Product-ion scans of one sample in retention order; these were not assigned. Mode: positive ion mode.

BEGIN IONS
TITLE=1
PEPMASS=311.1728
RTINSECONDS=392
110.0621 35
115.9346 40
133.8318 34
150.0510 41
152.0838 44
159.9713 50
165.0531 43
181.1340 40
197.1259 35
198.0939 34
224.0084 37
245.1214 42
247.0345 42
263.7787 35
268.0464 47
269.2599 43
277.9142 47
290.0412 45
293.1462 46
295.0691 50
299.8817 34
300.6887 50
302.1468 50
303.1717 34
306.7585 45
309.1370 100
END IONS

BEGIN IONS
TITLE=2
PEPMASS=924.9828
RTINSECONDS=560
275.1046 4
530.9114 4
922.0102 100
923.0078 20
END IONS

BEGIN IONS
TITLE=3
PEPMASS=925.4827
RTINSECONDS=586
167.0635 5
230.0776 5
234.1285 4
249.9015 4
250.9061 4
283.9381 4
321.9265 5
388.2309 6
453.9422 5
565.9579 5
626.3445 5
659.0114 5
672.7752 6
676.9579 5
677.8334 6
677.9792 7
691.2888 5
706.1823 5
746.9662 4
762.2084 5
789.9987 13
855.9276 6
906.9390 5
910.5989 5
918.9057 5
920.8977 6
922.0103 100
923.0178 14
END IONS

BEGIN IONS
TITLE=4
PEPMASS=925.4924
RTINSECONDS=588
50.0652 7
145.0703 6
159.0993 8
247.9354 7
250.9088 6
282.1562 6
299.1297 5
331.1650 7
417.9338 6
535.9758 7
545.9621 6
562.2529 6
565.9555 6
675.6886 6
677.9689 8
694.3522 5
720.0258 9
740.9988 6
789.9827 14
790.5098 6
790.9980 6
830.7159 6
883.6653 6
888.6479 6
897.8618 6
920.7511 5
922.0095 100
923.0151 39
END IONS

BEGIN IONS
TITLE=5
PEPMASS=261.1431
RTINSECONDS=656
95.0290 66
99.9055 56
103.9602 58
120.0811 90
133.0270 51
150.0619 63
176.9687 52
205.8233 49
237.8740 73
240.2558 73
246.0311 100
247.2376 51
END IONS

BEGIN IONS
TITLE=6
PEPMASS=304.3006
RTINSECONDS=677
69.8810 91
69.9858 83
102.9075 71
119.0950 76
122.0842 52
187.0634 93
207.1270 60
207.9442 72
210.2609 100
217.1269 67
244.8739 66
245.8871 66
262.9866 76
263.9169 72
268.1956 81
273.0049 71
277.1276 88
280.9509 60
301.1781 79
302.3640 79
END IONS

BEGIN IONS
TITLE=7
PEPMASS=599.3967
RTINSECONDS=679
126.8854 4
253.8176 4
282.9057 5
299.2574 8
310.1971 4
310.2706 100
311.2754 26
312.2757 6
444.1110 5
END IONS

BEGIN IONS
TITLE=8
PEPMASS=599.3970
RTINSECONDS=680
299.2563 28
300.2567 7
301.1145 15
310.2715 100
311.2730 25
END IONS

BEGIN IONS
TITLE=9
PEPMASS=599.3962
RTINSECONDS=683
109.1066 10
111.1103 5
123.1122 6
136.0740 6
151.1471 6
207.1986 5
219.1727 8
221.1572 6
223.2517 5
243.2329 11
250.7828 5
282.0795 5
283.1053 6
299.2570 100
300.2620 21
301.1139 38
301.2651 12
302.1191 13
303.1227 5
310.2728 16
354.2933 6
356.0149 5
445.1308 5
476.7242 6
503.8369 5
512.9780 5
514.7646 6
525.8638 5
END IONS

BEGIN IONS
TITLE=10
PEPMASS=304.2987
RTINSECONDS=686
48.9436 14
94.0864 18
98.9825 18
119.0820 15
122.0827 20
134.1056 17
139.1512 16
185.2279 14
190.8746 16
201.1557 15
204.1134 14
209.8976 14
211.8803 15
222.7853 22
241.2376 21
243.1455 14
248.8328 17
256.2591 100
268.2674 13
269.2136 17
281.8692 18
281.9093 29
285.2172 14
286.2794 19
295.6978 14
297.9334 14
299.7879 23
302.1115 29
END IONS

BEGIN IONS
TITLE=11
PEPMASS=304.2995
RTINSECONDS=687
75.0838 10
88.0775 8
118.0828 9
122.0857 18
146.0598 9
224.2344 11
224.8786 9
227.8791 8
234.8050 10
237.2235 8
239.0171 8
242.2557 9
247.1248 8
252.9025 12
256.2621 100
256.8615 9
257.2189 8
257.2646 23
260.0002 10
261.2597 8
270.2204 8
273.2584 9
284.7032 11
285.7183 10
286.2729 19
301.1868 8
END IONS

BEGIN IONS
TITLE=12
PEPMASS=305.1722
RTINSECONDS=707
133.0059 94
133.8933 74
161.0145 69
164.0797 71
172.0987 74
201.1270 69
205.0638 73
221.9805 92
226.0615 86
245.8950 94
249.0426 74
254.8807 78
262.9281 84
269.1608 88
272.8960 69
281.9120 80
302.2770 100
303.1392 84
303.2805 88
END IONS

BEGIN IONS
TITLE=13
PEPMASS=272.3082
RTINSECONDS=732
86.9640 65
142.1321 33
158.9630 30
159.0759 30
188.9436 30
208.1594 28
227.0863 33
229.8147 29
247.9762 28
254.9414 27
261.1629 25
268.9946 26
270.3121 100
END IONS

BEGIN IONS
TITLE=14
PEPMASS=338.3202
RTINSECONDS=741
74.0028 57
114.8823 100
121.1015 54
137.0624 75
150.0627 74
213.0578 72
239.1581 77
268.0487 55
272.3245 86
275.7773 62
279.0824 63
279.1659 58
293.9239 65
314.0367 57
317.0878 60
323.7891 80
326.7468 58
336.2368 58
336.2988 57
END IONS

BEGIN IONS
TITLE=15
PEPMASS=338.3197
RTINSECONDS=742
92.9873 60
148.8631 72
149.0210 65
197.0861 74
197.1560 66
229.1092 74
239.1600 69
253.8367 100
281.1142 55
300.1047 69
310.8846 55
315.7461 55
321.3085 77
326.8584 62
335.8246 79
335.9559 71
END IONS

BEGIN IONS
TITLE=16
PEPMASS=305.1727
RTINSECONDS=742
112.0311 71
149.0234 70
184.9407 66
201.9466 57
202.9009 57
207.0983 60
227.8949 76
237.8814 51
239.1583 50
241.7569 50
245.0775 100
263.2899 67
296.1939 53
302.9058 53
END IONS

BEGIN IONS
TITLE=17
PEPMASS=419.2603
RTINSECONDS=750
86.9177 63
216.1487 71
280.8712 64
325.2346 100
362.6819 68
363.4176 66
399.8099 78
408.3312 70
409.0233 64
416.2844 71
416.8571 81
417.2473 75
417.3286 61
END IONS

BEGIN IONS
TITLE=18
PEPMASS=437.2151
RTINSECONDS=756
130.8620 76
194.0279 56
195.0022 73
235.1683 55
240.9968 76
243.9658 58
251.1555 58
317.2268 65
324.9118 53
339.3322 77
352.9019 74
368.8178 76
376.1813 53
379.0936 53
394.1081 55
421.3637 59
431.0356 53
432.1892 64
435.2149 100
END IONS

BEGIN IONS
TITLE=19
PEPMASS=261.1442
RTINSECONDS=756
152.0394 66
171.9819 95
174.8965 59
176.9635 61
179.9759 70
184.9114 75
190.8694 57
207.8757 74
209.8719 57
224.1691 67
236.1337 100
236.8959 57
237.1962 75
248.2589 61
256.2943 61
END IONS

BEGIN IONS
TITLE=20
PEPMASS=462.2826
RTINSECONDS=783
95.0871 13
97.0259 19
111.1187 12
120.9664 43
135.1214 15
142.9804 12
145.9947 15
151.1520 13
159.1461 18
164.0085 88
187.1803 16
194.9953 14
205.1980 12
208.2139 12
222.9009 13
237.9563 16
238.0546 17
243.2383 18
265.2473 12
287.2067 19
293.9272 14
299.2561 26
300.2614 33
320.3708 15
393.2146 16
419.2168 100
420.2170 18
447.5231 14
END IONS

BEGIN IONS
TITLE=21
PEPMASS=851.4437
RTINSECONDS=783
299.2575 18
300.2588 5
437.1924 100
438.1964 32
439.2014 6
440.2749 10
END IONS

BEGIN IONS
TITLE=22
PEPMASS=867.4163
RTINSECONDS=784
453.1662 100
454.1697 34
455.1688 16
END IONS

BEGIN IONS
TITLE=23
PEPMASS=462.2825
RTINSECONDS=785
110.1055 14
113.9817 18
131.9957 14
145.9946 15
164.0086 100
165.0039 19
166.0179 16
183.0643 16
195.0029 17
207.2042 21
232.1497 14
242.7729 19
244.2310 15
299.2595 71
300.2614 39
304.8779 16
313.0146 14
323.8463 17
338.6570 16
355.9320 16
378.4341 17
395.6810 15
419.2158 93
420.2219 18
422.2291 14
434.7032 17
453.2165 16
460.7641 17
END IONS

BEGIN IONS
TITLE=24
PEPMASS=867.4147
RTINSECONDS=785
453.1668 100
454.1698 30
455.1691 17
END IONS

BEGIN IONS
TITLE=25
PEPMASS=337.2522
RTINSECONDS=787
159.9704 83
181.0848 79
184.8970 83
195.1041 74
197.0354 81
205.8338 100
227.9203 72
233.2939 72
239.1565 55
240.1698 89
242.1030 92
242.8778 68
263.0536 94
270.9724 68
273.8466 68
286.9565 98
291.1116 98
331.2730 74
335.1312 72
335.2141 64
END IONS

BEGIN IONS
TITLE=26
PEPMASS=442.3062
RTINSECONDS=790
111.1206 9
141.9586 8
150.0721 8
163.9011 13
174.0755 9
185.1272 12
216.0500 7
241.7379 10
266.9935 12
268.2582 7
295.0573 9
299.2570 100
300.2602 26
301.2626 12
317.1864 8
366.0427 8
373.2248 8
376.9676 8
390.0237 10
412.0179 9
421.3351 5
421.3683 16
422.3757 8
439.1973 14
440.3767 13
END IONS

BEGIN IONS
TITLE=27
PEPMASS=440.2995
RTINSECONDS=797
155.0125 7
216.0607 6
227.2154 4
268.2635 7
270.2823 5
299.2580 100
300.2616 20
301.2621 6
379.2250 12
382.1020 4
421.3582 6
422.2706 30
423.2710 11
424.2726 5
437.3883 5
438.2021 6
438.3795 5
END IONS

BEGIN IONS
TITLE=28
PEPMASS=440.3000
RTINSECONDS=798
111.1230 4
142.0231 6
155.0126 7
198.0527 5
199.1453 5
201.9582 4
216.0591 13
235.9194 5
268.2667 10
269.2608 5
299.2590 100
299.3361 5
300.2620 27
379.2252 16
380.2261 9
421.3614 10
422.2669 27
423.2754 8
437.1974 6
437.3840 5
438.1999 6
END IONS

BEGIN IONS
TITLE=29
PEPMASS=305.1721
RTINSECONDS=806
96.0929 60
123.0650 89
128.9379 100
159.9705 62
162.0843 54
222.9778 85
239.1702 54
265.9052 62
279.7472 54
283.8747 51
295.1119 75
END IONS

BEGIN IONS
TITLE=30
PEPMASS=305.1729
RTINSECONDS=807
117.1050 54
127.8938 56
140.8535 53
149.0208 81
171.0091 71
187.9734 81
201.9379 72
215.2011 53
239.1550 62
239.8480 68
245.0795 54
267.7292 51
272.2424 65
274.0874 82
280.0271 56
280.8871 75
284.9678 100
285.9868 63
303.1391 63
END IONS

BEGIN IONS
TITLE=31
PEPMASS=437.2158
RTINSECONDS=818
117.0190 60
153.0518 65
223.8230 63
235.0975 100
264.8099 60
283.8638 63
299.2605 60
301.2884 73
303.1221 60
304.1244 70
306.8620 93
358.3694 68
378.1400 68
380.3182 73
381.3902 63
383.3594 85
387.7402 63
402.0647 63
414.6771 58
417.0717 78
421.3634 90
434.1806 65
434.2428 63
435.4007 82
END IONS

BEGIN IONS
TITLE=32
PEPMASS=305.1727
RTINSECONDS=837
94.0766 7
95.9233 8
100.9383 10
112.0541 7
134.9294 10
143.8526 9
154.9658 7
155.9709 9
163.9063 9
168.9799 10
170.9883 8
199.0241 9
200.9267 7
211.0521 8
211.1938 11
219.0900 10
245.7432 9
245.8973 16
255.8857 8
261.9125 11
279.9839 9
280.8662 9
281.9087 8
285.2770 8
293.8656 8
298.3039 8
303.1381 100
303.1877 10
END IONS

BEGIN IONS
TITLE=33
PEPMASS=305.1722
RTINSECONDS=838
89.0644 8
113.9647 10
160.0160 9
180.8923 11
217.1120 13
237.8734 10
238.2235 15
244.0708 8
255.9687 13
257.8284 9
263.8779 10
269.9059 9
271.7893 11
289.2576 10
303.1393 100
END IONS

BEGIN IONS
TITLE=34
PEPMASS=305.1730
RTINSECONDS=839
62.9210 39
66.0566 35
131.0667 32
131.1283 37
162.8788 41
180.8898 38
208.8826 25
230.1105 48
237.8766 33
251.0445 36
256.2682 49
260.8864 43
261.0117 36
262.8606 31
266.9421 37
275.8799 31
280.8641 32
293.6818 32
294.3648 31
302.9186 26
303.1371 100
END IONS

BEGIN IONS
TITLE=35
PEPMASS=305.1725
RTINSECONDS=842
135.9693 36
156.0080 46
163.9138 32
167.0115 39
185.1434 46
202.1613 36
204.9981 37
215.0638 40
217.0970 42
247.2335 40
253.0504 43
263.9034 46
268.9810 36
272.1434 43
277.9227 38
303.0731 33
303.1424 100
END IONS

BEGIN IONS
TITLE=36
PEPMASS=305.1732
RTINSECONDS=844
118.9602 80
141.0899 72
145.1925 67
220.8256 62
247.0961 100
255.8635 65
257.2242 53
262.8539 67
263.9133 75
272.2585 72
280.8738 67
284.0347 62
284.9410 65
303.1843 60
303.2085 70
END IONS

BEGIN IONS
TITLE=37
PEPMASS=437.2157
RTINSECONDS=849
97.0299 61
111.0391 59
130.0480 71
163.1482 70
170.0426 53
173.0822 53
183.0296 63
226.0739 66
228.1194 60
270.1320 79
275.1236 69
299.2609 57
301.2058 64
331.2234 51
357.3534 43
362.7992 53
381.2041 53
384.3113 64
385.0178 61
394.8032 53
421.3588 100
430.9731 89
431.7336 53
435.2226 61
END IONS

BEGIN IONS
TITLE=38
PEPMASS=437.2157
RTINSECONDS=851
173.1424 95
177.1273 69
216.9246 63
231.1232 58
233.0120 63
252.8801 58
284.9113 69
287.1530 60
299.2662 73
322.1584 77
365.6516 76
366.1770 87
377.2701 65
384.3115 48
398.2312 63
402.8916 71
415.2177 65
415.6913 100
421.3652 76
422.3781 52
434.2639 82
435.3080 73
435.3771 69
END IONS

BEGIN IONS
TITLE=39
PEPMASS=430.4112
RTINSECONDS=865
149.0257 5
306.8860 5
311.2932 100
312.2963 18
313.3053 10
END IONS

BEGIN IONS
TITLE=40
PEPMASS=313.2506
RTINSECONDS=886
78.0791 64
126.9928 60
134.0016 64
149.1350 64
171.0025 53
176.0321 56
189.0144 100
230.0287 64
252.8258 49
255.7202 74
258.9960 67
271.1595 60
289.1694 62
307.0605 48
311.1299 51
311.1997 45
END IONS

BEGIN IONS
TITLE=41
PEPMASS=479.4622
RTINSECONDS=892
105.0709 40
125.1115 38
152.0733 49
153.1059 40
158.9628 34
171.1129 34
173.0767 40
225.2036 34
256.2648 34
319.0114 41
321.3265 100
322.3231 67
323.3307 38
341.2072 36
342.1563 39
359.6552 39
367.8808 36
372.1610 42
406.1935 50
421.3592 93
435.8574 36
441.3026 41
461.4307 85
462.4262 97
474.2761 36
476.3589 36
476.5022 38
477.0802 37
END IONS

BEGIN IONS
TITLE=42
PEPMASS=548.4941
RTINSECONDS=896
201.1242 14
219.1717 100
220.1762 18
221.9004 13
245.2660 18
270.2760 39
271.2791 56
288.2835 18
303.0594 14
305.1313 16
320.8552 15
331.9003 13
356.1458 13
405.1149 13
409.3481 16
412.8952 13
417.3354 15
437.2917 16
480.7472 13
490.0385 13
501.7788 16
514.7864 16
525.1016 15
527.9971 17
540.5002 14
545.3602 18
546.5926 16
546.9463 15
END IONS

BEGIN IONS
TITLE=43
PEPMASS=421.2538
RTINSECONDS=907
146.9837 47
191.0695 25
203.0425 26
216.1248 24
222.0666 26
223.2159 23
226.7414 30
243.1327 23
244.2107 22
321.1403 78
324.1113 24
342.2115 27
379.0499 23
398.8266 24
419.1873 100
419.2835 22
END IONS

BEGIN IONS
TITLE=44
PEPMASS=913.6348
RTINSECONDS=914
198.9765 80
217.1090 70
252.2377 72
469.6843 100
571.2897 74
705.8371 67
851.2914 80
888.2739 78
907.2668 67
END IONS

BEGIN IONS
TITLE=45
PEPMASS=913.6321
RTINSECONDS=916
226.9395 81
226.9635 94
300.9812 87
318.2266 81
413.2763 83
439.2312 83
531.1721 77
653.6061 87
654.6598 73
707.5997 77
748.7343 81
751.5449 83
764.2970 87
787.3519 79
815.4769 85
840.6180 100
898.6737 79
909.6366 56
911.5577 85
END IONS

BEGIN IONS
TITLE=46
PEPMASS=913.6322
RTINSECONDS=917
158.9555 71
185.9028 85
401.2592 84
435.8661 69
451.7774 76
480.1154 71
501.4142 96
507.2289 67
621.2239 69
658.6376 76
751.5686 75
762.0645 71
777.7034 65
782.1889 76
832.7368 85
846.7803 73
852.3260 98
869.0953 71
880.2731 100
900.2851 65
END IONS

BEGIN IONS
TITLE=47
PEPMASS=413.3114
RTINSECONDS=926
95.0871 9
137.1294 10
173.0769 11
251.2433 10
327.2688 9
368.0912 10
371.1570 7
389.0897 8
395.2578 10
395.2856 10
411.0936 100
413.3149 5
END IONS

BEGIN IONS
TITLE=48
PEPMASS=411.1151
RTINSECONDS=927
109.0278 75
123.1161 96
147.9928 77
151.1497 70
181.0827 70
183.1750 77
204.1817 75
208.7601 74
210.0360 74
217.0830 70
225.0666 74
242.8972 68
277.9832 89
281.7589 74
306.2804 65
312.1916 81
351.1836 93
351.2508 72
356.3683 89
369.1384 65
371.1595 100
377.2972 65
389.1841 75
394.0008 95
394.4276 67
404.3916 63
408.2626 63
409.3001 96
END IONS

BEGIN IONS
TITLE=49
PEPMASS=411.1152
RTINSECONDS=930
113.0595 72
117.8365 63
137.1372 100
146.8884 88
172.0078 73
204.0851 65
233.2218 78
256.0679 58
265.9808 75
353.3129 58
357.3347 77
371.1603 58
408.3042 53
408.4960 62
END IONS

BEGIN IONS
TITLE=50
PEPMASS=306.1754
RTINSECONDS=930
105.8559 33
141.1635 33
149.0231 100
155.1322 34
155.9066 38
167.0452 36
198.9264 37
198.9909 34
200.8651 41
207.7636 45
214.9827 34
273.0150 41
284.1125 38
300.1844 32
304.1457 40
END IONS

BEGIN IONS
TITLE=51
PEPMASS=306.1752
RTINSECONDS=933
65.0415 29
148.9021 27
149.0229 100
150.0287 33
199.1481 36
216.0988 28
230.2435 30
263.1900 27
265.8897 33
266.0617 26
266.8740 44
270.2072 27
271.0551 31
281.9159 28
304.1524 26
END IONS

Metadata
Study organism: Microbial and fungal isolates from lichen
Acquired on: maXis
Material: agar culture extract
Title: Lichen isolates
MassIVE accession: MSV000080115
